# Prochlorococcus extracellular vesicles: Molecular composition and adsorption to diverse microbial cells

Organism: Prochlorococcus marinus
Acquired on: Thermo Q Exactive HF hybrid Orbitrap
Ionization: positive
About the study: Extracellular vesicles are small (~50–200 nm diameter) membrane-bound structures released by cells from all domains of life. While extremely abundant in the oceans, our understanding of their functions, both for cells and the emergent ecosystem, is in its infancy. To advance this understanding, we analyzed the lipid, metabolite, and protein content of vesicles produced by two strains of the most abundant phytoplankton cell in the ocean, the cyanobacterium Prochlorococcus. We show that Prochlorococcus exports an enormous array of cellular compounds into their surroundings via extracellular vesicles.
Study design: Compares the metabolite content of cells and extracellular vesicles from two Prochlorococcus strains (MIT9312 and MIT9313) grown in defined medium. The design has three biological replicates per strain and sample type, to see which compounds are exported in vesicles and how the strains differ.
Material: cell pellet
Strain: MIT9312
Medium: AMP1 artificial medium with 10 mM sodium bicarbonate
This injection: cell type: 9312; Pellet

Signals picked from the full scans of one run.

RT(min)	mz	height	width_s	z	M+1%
23.23	474.770	1.3e5	7	-	-
23.23	568.733	1.2e5	5	-	-
23.23	424.774	1.2e5	8	-	-
23.23	358.802	1.2e5	7	-	-
23.25	152.920	4.8e5	15	-	-
23.25	274.858	4.5e5	14	-	-
23.25	203.956	3.1e5	40	-	-
23.25	356.805	2.7e5	10	-	-
23.25	102.034	1.7e5	10	-	-
23.25	246.887	1.5e5	11	-	-
23.26	136.087	4.7e5	122	-	-
23.26	176.939	3.4e5	19	-	-
23.26	270.906	2.4e5	16	-	-
23.26	148.967	1.8e5	23	-	-
23.26	192.913	1.2e5	12	-	-
23.26	178.098	8.8e4	103	-	-
23.26	164.941	8.5e4	12	-	-
23.28	177.973	1.2e5	10	-	-
23.28	316.815	1.1e5	8	-	-
23.28	286.861	8.9e4	4	-	-
23.30	179.007	2.9e5	18	-	-
23.30	219.930	2.7e5	19	-	-
23.30	286.880	1.6e5	9	-	-
23.30	215.973	1.2e5	8	-	-
23.30	138.981	9.6e4	13	-	-
23.30	382.847	8.9e4	23	-	-
23.30	162.929	8.1e4	16	-	-
23.30	156.042	6.6e4	7	-	-
23.31	102.128	3.6e5	118	-	-
23.31	234.865	2.1e5	10	-	-
23.31	139.978	1.5e5	19	-	-
23.31	154.918	1.3e5	11	-	-
23.31	178.903	1.3e5	16	-	-
23.31	316.875	1.0e5	25	-	-
23.31	130.159	8.8e4	104	-	-
23.31	168.113	8.3e4	102	-	-
23.31	112.076	7.8e4	101	-	-
23.33	162.999	1.0e5	14	-	-
23.33	178.936	8.4e4	8	-	-
23.33	191.028	8.3e4	35	-	-
23.33	276.885	7.3e4	37	-	-
23.33	181.004	6.6e4	11	-	-
23.33	234.077	5.9e4	34	-	-
23.34	122.970	1.8e5	39	-	-
23.34	150.001	1.4e5	43	-	-
23.34	177.114	7.7e4	99	-	-
23.36	137.980	6.8e5	21	-	-
23.36	235.963	1.2e5	32	-	-
23.36	164.093	6.9e4	9	-	-
23.36	151.087	6.8e4	97	-	-
23.37	90.092	6.4e5	123	-	-
23.37	165.071	4.4e5	23	-	-
23.37	123.007	1.9e5	54	-	-
23.37	153.958	1.7e5	18	-	-
23.37	184.108	7.1e4	62	-	-
23.37	238.926	6.9e4	36	-	-
23.37	610.184	6.7e4	98	-	-
23.40	124.004	2.2e5	48	-	-
23.40	179.010	1.3e5	80	-	-
23.40	260.908	1.2e5	35	-	-
23.45	165.077	8.8e4	17	-	-
23.47	137.984	4.6e5	61	-	-
23.48	498.817	6.8e4	20	-	-
23.48	96.958	5.9e4	47	-	-
23.53	114.103	3.2e5	4	-	-
23.53	432.845	1.1e5	20	-	-
23.53	226.180	6.5e4	92	-	-
23.58	302.898	8.0e4	24	-	-
23.58	193.065	6.1e4	7	-	-
23.60	366.873	1.3e5	27	1	29
23.60	234.929	9.1e4	44	-	-
23.60	220.953	7.0e4	62	-	-
23.60	169.108	5.7e4	96	-	-
23.61	87.092	2.9e5	4	-	-
23.61	128.118	2.6e5	4	-	-
23.61	350.899	1.6e5	26	1	27
23.61	416.871	9.0e4	18	-	-
23.61	104.090	5.9e4	19	-	-
23.63	450.844	6.2e4	24	-	-
23.64	284.927	3.1e5	42	-	-
23.66	300.901	2.1e5	38	1	25
23.66	384.871	1.2e5	25	1	40
23.66	286.924	9.1e4	28	-	-
23.69	244.935	1.4e5	60	-	-
23.72	368.897	1.3e5	46	-	-
23.72	285.961	8.3e4	48	-	-
23.74	139.098	1.3e5	103	-	-
23.76	219.989	5.6e5	91	1	26
23.76	218.955	2.4e5	60	-	-
23.76	285.928	8.9e4	34	-	-
23.76	114.055	8.4e4	100	-	-
23.76	165.077	7.7e4	6	-	-
23.76	219.956	7.2e4	55	-	-
23.76	202.922	5.9e4	47	-	-
23.76	129.070	5.7e4	97	-	-
23.77	370.895	6.7e4	45	-	-
23.77	288.924	6.7e4	58	-	-
23.77	244.191	6.4e4	39	-	-
23.79	114.103	2.8e5	4	-	-
23.79	229.191	6.6e4	95	-	-
